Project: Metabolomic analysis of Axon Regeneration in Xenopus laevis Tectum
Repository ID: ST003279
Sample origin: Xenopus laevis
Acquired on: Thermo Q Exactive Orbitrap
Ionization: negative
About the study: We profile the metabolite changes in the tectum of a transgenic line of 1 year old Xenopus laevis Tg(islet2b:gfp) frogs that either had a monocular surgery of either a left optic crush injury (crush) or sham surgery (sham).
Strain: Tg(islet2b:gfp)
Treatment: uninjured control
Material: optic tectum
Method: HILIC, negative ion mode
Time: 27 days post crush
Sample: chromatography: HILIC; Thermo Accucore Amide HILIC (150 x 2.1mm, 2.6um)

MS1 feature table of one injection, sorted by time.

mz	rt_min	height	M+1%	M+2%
256.0496	2.09	3.1e4	-	-
263.1152	2.09	3.1e4	-	-
249.0994	2.09	2.7e4	-	-
180.8990	2.09	2.6e4	-	-
160.0221	2.09	2.5e4	-	-
178.8798	2.09	2.4e4	-	-
231.9315	2.09	2.4e4	-	-
178.8148	2.09	2.2e4	-	-
189.9310	2.09	2.1e4	-	-
264.1356	2.09	2.1e4	-	-
170.8702	2.09	2.1e4	-	-
253.8268	2.09	2.0e4	-	-
176.8167	2.09	2.0e4	-	-
199.7991	2.09	2.0e4	-	-
439.6845	2.09	2.0e4	-	-
298.9431	2.09	2.0e4	-	-
129.9748	2.09	1.9e4	-	-
82.9529	2.09	1.9e4	-	-
173.0937	2.09	1.9e4	-	-
309.9585	2.09	1.9e4	-	-
227.7936	2.09	1.8e4	-	-
128.9585	2.09	1.7e4	-	-
241.7579	2.09	1.7e4	-	-
325.1845	2.09	1.7e4	32	-
125.8992	2.09	1.7e4	-	-
141.8671	2.09	1.6e4	-	-
245.8948	2.09	1.6e4	-	-
179.8396	2.09	1.6e4	-	-
181.8368	2.09	1.6e4	-	-
119.9459	2.09	1.6e4	-	-
311.1689	2.09	1.5e4	-	-
287.0781	2.09	1.5e4	-	-
159.8779	2.09	1.4e4	-	-
118.0036	2.09	1.4e4	-	-
219.0904	2.09	1.4e4	-	-
161.8415	2.09	1.4e4	-	-
166.8324	2.09	1.4e4	-	-
144.8940	2.09	1.3e4	-	-
146.9377	2.09	1.3e4	-	-
236.0807	2.09	1.3e4	-	-
261.8134	2.09	1.3e4	-	-
177.8441	2.09	1.3e4	-	-
149.9932	2.09	1.3e4	-	-
408.1794	2.09	1.3e4	-	-
190.0036	2.09	1.3e4	-	-
135.0748	2.09	1.3e4	-	-
192.9284	2.09	1.3e4	-	-
172.8671	2.09	1.2e4	-	-
102.9556	2.09	1.2e4	-	-
166.0038	2.09	1.2e4	-	-
110.9746	2.09	1.1e4	-	-
143.8642	2.09	1.1e4	-	-
144.8927	2.09	1.1e4	-	-
125.8981	2.09	1.0e4	-	-
215.8682	2.09	1.0e4	-	-
258.8191	2.09	1.0e4	-	-
175.1177	2.09	9.9e3	-	-
179.8618	2.09	9.8e3	-	-
161.8491	2.09	9.8e3	-	-
287.1516	2.09	9.7e3	-	-
115.0026	2.09	9.6e3	-	-
177.0123	2.09	9.0e3	-	-
203.8440	2.09	8.8e3	-	-
165.0185	2.09	8.7e3	-	-
232.7638	2.09	8.6e3	-	-
108.9345	2.09	8.4e3	-	-
124.9829	2.09	8.3e3	-	-
258.0466	2.09	8.2e3	-	-
231.0708	2.09	7.6e3	-	-
421.2270	2.11	1.4e5	19	5
212.9788	2.11	1.3e5	4	-
386.0749	2.11	6.0e4	13	-
594.3226	2.11	4.0e4	37	-
381.1604	2.11	3.1e4	18	38
105.9593	2.11	2.5e4	-	-
314.1125	2.11	2.5e4	17	-
177.8648	2.11	2.4e4	-	-
441.6814	2.11	1.9e4	-	-
250.1117	2.11	1.8e4	-	-
199.7994	2.11	1.7e4	-	-
243.7552	2.11	1.5e4	-	-
265.1480	2.11	1.2e4	-	-
256.8220	2.11	1.1e4	-	-
443.6787	2.11	1.0e4	-	-
281.1258	2.11	7.7e3	-	-
136.8609	2.12	1.4e5	-	-
172.0832	2.12	4.7e4	-	-
190.9279	2.12	3.9e4	-	-
345.1836	2.12	2.8e4	19	-
197.8036	2.12	2.1e4	-	-
789.4801	2.12	9.6e3	-	-
107.9927	2.14	5.4e4	-	-
197.8119	2.14	2.6e4	-	-
137.0082	2.14	1.8e4	-	-
392.1927	2.14	1.3e4	-	-
239.7602	2.14	1.1e4	-	-
88.0027	2.14	8.6e3	-	-
75.0074	2.14	8.5e3	-	-
89.0232	2.14	7.7e3	-	-
160.8412	2.17	2.0e5	-	-
82.9706	2.21	9.8e4	-	-
187.8605	2.24	8.6e4	-	-
139.0010	2.24	5.3e4	-	-
112.9821	2.26	1.3e4	-	-
144.9225	2.30	6.9e4	-	-
115.9196	2.30	2.7e4	-	-
116.9274	2.30	1.7e4	-	-
145.9226	2.30	7.8e3	-	-
134.8936	2.31	9.4e4	-	-
136.8907	2.31	3.1e4	-	-
178.9766	2.33	1.0e5	-	-
178.9765	2.38	2.5e5	-	-
352.0728	2.38	1.8e5	13	-
162.9815	2.38	1.4e5	-	-
164.8354	2.38	9.1e4	-	-
336.0780	2.38	8.1e4	-	-
68.9944	2.38	4.3e4	-	-
148.9516	2.38	2.8e4	-	-
226.9781	2.38	2.4e4	-	-
418.0811	2.38	2.3e4	18	-
84.9893	2.38	1.8e4	-	-
248.9732	2.38	1.5e4	-	-
224.9824	2.38	1.3e4	-	-
139.0010	2.40	8.4e4	-	-
164.0040	2.40	4.4e4	-	-
594.3228	2.40	4.1e4	36	-
105.9593	2.40	3.3e4	-	-
134.8626	2.40	1.7e4	-	-
137.0080	2.40	1.6e4	-	-
102.9554	2.40	1.2e4	-	-
438.2439	2.40	8.3e3	-	-
189.8577	2.42	1.2e5	-	-
91.0006	2.42	6.5e4	-	-
90.9934	2.42	2.8e4	-	-
159.8685	2.42	2.0e4	-	-
91.0104	2.42	1.7e4	-	-
90.9787	2.42	1.1e4	-	-
225.7956	2.42	8.8e3	-	-
187.8623	2.42	8.3e3	-	-
80.9736	2.45	2.0e5	-	-
259.8166	2.45	2.0e5	-	-
136.8610	2.45	1.9e5	-	-
207.8365	2.45	1.8e5	-	-
205.8394	2.45	1.7e5	-	-
148.0066	2.45	1.7e5	-	-
146.9652	2.45	1.4e5	-	-
138.8593	2.45	1.4e5	-	-
191.0001	2.45	1.3e5	-	-
345.1839	2.45	1.2e5	32	-
190.9281	2.45	1.2e5	-	-
386.0751	2.45	1.0e5	-	-
119.9460	2.45	9.9e4	-	-
156.0560	2.45	9.7e4	-	-
214.8798	2.45	9.5e4	-	-
328.1283	2.45	9.0e4	-	-
381.1605	2.45	8.6e4	-	-
135.9701	2.45	8.1e4	-	-
138.0047	2.45	7.2e4	-	-
209.8335	2.45	7.1e4	-	-
105.9594	2.45	7.0e4	-	-
191.8547	2.45	6.9e4	-	-
305.9636	2.45	6.5e4	-	-
107.9928	2.45	6.5e4	-	-
300.0971	2.45	6.4e4	19	-
206.0126	2.45	5.9e4	-	-
178.8798	2.45	5.7e4	-	-
314.1127	2.45	5.6e4	12	-
264.1358	2.45	5.6e4	20	-
129.9749	2.45	5.5e4	-	-
222.8297	2.45	5.5e4	-	-
128.9586	2.45	5.3e4	-	-
218.8170	2.45	5.2e4	-	-
220.8141	2.45	5.1e4	-	-
185.8653	2.45	4.9e4	-	-
249.0996	2.45	4.9e4	-	-
160.0222	2.45	4.7e4	-	-
277.1309	2.45	4.7e4	-	-
263.1155	2.45	4.4e4	-	-
224.8267	2.45	4.4e4	-	-
102.9557	2.45	4.3e4	-	-
161.8417	2.45	4.3e4	-	-
84.0079	2.45	4.3e4	-	-
135.0750	2.45	4.2e4	-	-
307.9610	2.45	4.1e4	-	-
243.8995	2.45	4.0e4	-	-
175.1178	2.45	4.0e4	-	-
235.9261	2.45	4.0e4	-	-
170.8703	2.45	3.9e4	-	-
253.8271	2.45	3.9e4	-	-
180.8781	2.45	3.7e4	-	-
180.8991	2.45	3.6e4	-	-
231.9317	2.45	3.6e4	-	-
123.9011	2.45	3.4e4	-	-
224.8034	2.45	3.4e4	-	-
142.8958	2.45	3.3e4	-	-
166.8326	2.45	3.2e4	-	-
145.0498	2.45	3.1e4	-	-
256.8222	2.45	3.1e4	-	-
258.8194	2.45	3.0e4	-	-
392.1929	2.45	3.0e4	-	-
261.8135	2.45	2.8e4	-	-
216.8769	2.45	2.8e4	-	-
181.8370	2.45	2.7e4	-	-
149.9933	2.45	2.7e4	-	-
121.9431	2.45	2.7e4	-	-
146.9379	2.45	2.7e4	-	-
177.0124	2.45	2.4e4	-	-
75.0075	2.45	2.3e4	-	-
221.8005	2.45	2.3e4	-	-
223.7987	2.45	2.3e4	-	-
158.0716	2.45	2.2e4	-	-
88.0028	2.45	2.2e4	-	-
92.9269	2.45	2.1e4	-	-
141.8672	2.45	2.0e4	-	-
321.1032	2.45	2.0e4	-	-
439.6850	2.45	2.0e4	-	-
441.6821	2.45	1.9e4	-	-
94.9239	2.45	1.9e4	-	-
98.9057	2.45	1.9e4	-	-
89.0232	2.45	1.8e4	-	-
192.9285	2.45	1.7e4	-	-
177.8443	2.45	1.7e4	-	-
179.9023	2.45	1.6e4	-	-
332.1233	2.45	1.6e4	-	-
226.8239	2.45	1.6e4	-	-
152.9247	2.45	1.6e4	-	-
222.8113	2.45	1.6e4	-	-
309.9585	2.45	1.5e4	-	-
143.8643	2.45	1.5e4	-	-
113.0193	2.45	1.4e4	-	-
226.8013	2.45	1.4e4	-	-
265.8514	2.45	1.4e4	-	-
225.8972	2.45	1.2e4	-	-
297.1533	2.45	1.1e4	-	-
125.8993	2.45	1.0e4	-	-
183.9197	2.45	1.0e4	-	-
174.9553	2.45	1.0e4	-	-
268.1823	2.45	9.9e3	-	-
87.7246	2.45	9.7e3	-	-
245.8950	2.45	9.4e3	-	-
111.0189	2.45	8.6e3	-	-
318.0875	2.45	8.2e3	-	-
293.1765	2.45	8.0e3	-	-
193.8151	2.51	2.4e5	-	-
68.9944	2.51	4.9e4	-	-
199.7995	2.51	1.0e4	-	-
419.2206	2.51	8.6e3	-	-
173.0844	2.52	1.7e5	-	-
107.9927	2.52	3.4e4	-	-
137.0082	2.52	3.4e4	-	-
172.0265	2.52	1.3e4	-	-
408.1794	2.52	1.3e4	-	-
789.4362	2.52	1.0e4	-	-
789.4723	2.52	9.1e3	-	-
87.7148	2.52	8.3e3	-	-
82.9707	2.54	1.5e5	-	-
172.0903	2.58	9.9e4	-	-
162.8383	2.59	1.7e5	-	-
87.7153	2.59	9.5e3	-	-
316.9483	2.61	1.2e4	-	-
212.9790	2.63	2.6e5	4	-
164.0043	2.63	2.5e5	-	-
207.8366	2.63	2.4e5	-	-
345.1841	2.63	2.4e5	20	-
135.9703	2.63	2.3e5	-	-
158.9903	2.63	2.2e5	-	-
146.9653	2.63	2.2e5	-	-
421.2274	2.63	2.1e5	19	-
119.9461	2.63	2.1e5	-	-
386.0754	2.63	2.0e5	9	-
191.0002	2.63	1.9e5	-	-
138.8594	2.63	1.9e5	-	-
391.1897	2.63	1.9e5	20	-
381.1608	2.63	1.8e5	22	25
159.8688	2.63	1.8e5	-	-
178.8799	2.63	1.4e5	-	-
328.1285	2.63	1.4e5	15	-
167.8363	2.63	1.4e5	-	-
232.1093	2.63	1.3e5	11	-
68.9945	2.63	1.2e5	-	-
178.8150	2.63	1.2e5	-	-
246.1250	2.63	1.2e5	9	-
206.0127	2.63	1.2e5	-	-
256.0499	2.63	1.2e5	9	26
260.1409	2.63	1.0e5	22	-
105.9594	2.63	1.0e5	-	-
264.1359	2.63	1.0e5	-	-
231.0712	2.63	1.0e5	-	-
158.8461	2.63	9.8e4	-	-
128.9587	2.63	9.6e4	-	-
169.8332	2.63	9.6e4	-	-
300.0972	2.63	9.3e4	-	-
314.1130	2.63	9.3e4	-	-
231.9318	2.63	9.0e4	-	-
244.9856	2.63	8.9e4	-	-
209.8337	2.63	8.9e4	-	-
176.8169	2.63	8.4e4	-	-
220.8143	2.63	8.4e4	-	-
190.9281	2.63	7.9e4	-	-
135.0750	2.63	7.8e4	-	-
218.8171	2.63	7.6e4	-	-
168.9889	2.63	7.3e4	-	-
241.7580	2.63	7.3e4	-	-
121.9431	2.63	7.1e4	-	-
258.8195	2.63	7.0e4	-	-
129.9749	2.63	6.8e4	-	-
116.9276	2.63	6.6e4	-	-
277.1311	2.63	6.5e4	-	-
161.8418	2.63	6.4e4	-	-
222.0803	2.63	6.2e4	-	-
175.1179	2.63	6.2e4	-	-
144.9910	2.63	6.1e4	-	-
166.8327	2.63	6.0e4	-	-
209.9489	2.63	6.0e4	-	-
249.0997	2.63	5.8e4	-	-
263.1155	2.63	5.7e4	-	-
224.8035	2.63	5.6e4	-	-
236.0961	2.63	5.6e4	-	-
115.0027	2.63	5.5e4	-	-
180.9726	2.63	5.5e4	-	-
228.9941	2.63	5.4e4	-	-
163.8388	2.63	5.4e4	-	-
191.8547	2.63	5.4e4	-	-
250.1119	2.63	5.3e4	-	-
243.7554	2.63	5.1e4	-	-
117.0184	2.63	5.1e4	-	-
182.9881	2.63	5.0e4	-	-
287.1519	2.63	4.9e4	-	-
189.9312	2.63	4.8e4	-	-
118.0037	2.63	4.8e4	-	-
142.8959	2.63	4.7e4	-	-
219.0908	2.63	4.5e4	-	-
239.7605	2.63	4.5e4	-	-
336.0785	2.63	4.4e4	-	-
123.9012	2.63	4.4e4	-	-
180.8991	2.63	4.4e4	-	-
594.3230	2.63	4.4e4	-	-
256.8223	2.63	4.2e4	-	-
298.9434	2.63	4.2e4	-	-
287.0785	2.63	4.2e4	-	-
110.9748	2.63	4.1e4	-	-
253.8272	2.63	4.1e4	-	-
124.9832	2.63	4.0e4	-	-
307.9612	2.63	4.0e4	-	-
190.0039	2.63	4.0e4	-	-
235.9262	2.63	3.9e4	-	-
305.9637	2.63	3.9e4	-	-
183.9199	2.63	3.8e4	-	-
145.0499	2.63	3.7e4	-	-
261.8137	2.63	3.6e4	-	-
107.9927	2.63	3.6e4	-	-
159.8447	2.63	3.5e4	-	-
222.8298	2.63	3.4e4	-	-
126.9350	2.63	3.3e4	-	-
158.0717	2.63	3.3e4	-	-
181.8371	2.63	3.3e4	-	-
179.8398	2.63	3.1e4	-	-
321.1032	2.63	3.1e4	-	-
131.0355	2.63	3.1e4	-	-
245.9477	2.63	3.0e4	-	-
194.9884	2.63	2.9e4	-	-
185.8654	2.63	2.9e4	-	-
104.9528	2.63	2.9e4	-	-
121.0034	2.63	2.8e4	-	-
248.9606	2.63	2.8e4	-	-
236.0809	2.63	2.8e4	-	-
252.0145	2.63	2.7e4	-	-
171.8303	2.63	2.7e4	-	-
325.1848	2.63	2.7e4	-	-
311.1692	2.63	2.7e4	-	-
214.8798	2.63	2.7e4	-	-
149.9934	2.63	2.7e4	-	-
126.9042	2.63	2.6e4	-	-
102.9557	2.63	2.6e4	-	-
117.0197	2.63	2.6e4	-	-
144.9767	2.63	2.6e4	-	-
108.9347	2.63	2.6e4	-	-
170.8703	2.63	2.6e4	-	-
201.1162	2.63	2.5e4	-	-
209.0616	2.63	2.5e4	-	-
144.9226	2.63	2.5e4	-	-
332.1235	2.63	2.5e4	-	-
224.8269	2.63	2.5e4	-	-
222.8114	2.63	2.4e4	-	-
121.9122	2.63	2.4e4	-	-
318.0878	2.63	2.4e4	-	-
177.8443	2.63	2.3e4	-	-
248.9736	2.63	2.3e4	-	-
140.9853	2.63	2.3e4	-	-
227.1303	2.63	2.3e4	-	-
129.0548	2.63	2.3e4	-	-
172.8673	2.63	2.3e4	-	-
188.8609	2.63	2.2e4	-	-
309.9588	2.63	2.2e4	-	-
254.0126	2.63	2.2e4	-	-
138.0189	2.63	2.2e4	-	-
121.0286	2.63	2.1e4	-	-
226.8014	2.63	2.0e4	-	-
165.9025	2.63	2.0e4	-	-
245.7525	2.63	1.9e4	-	-
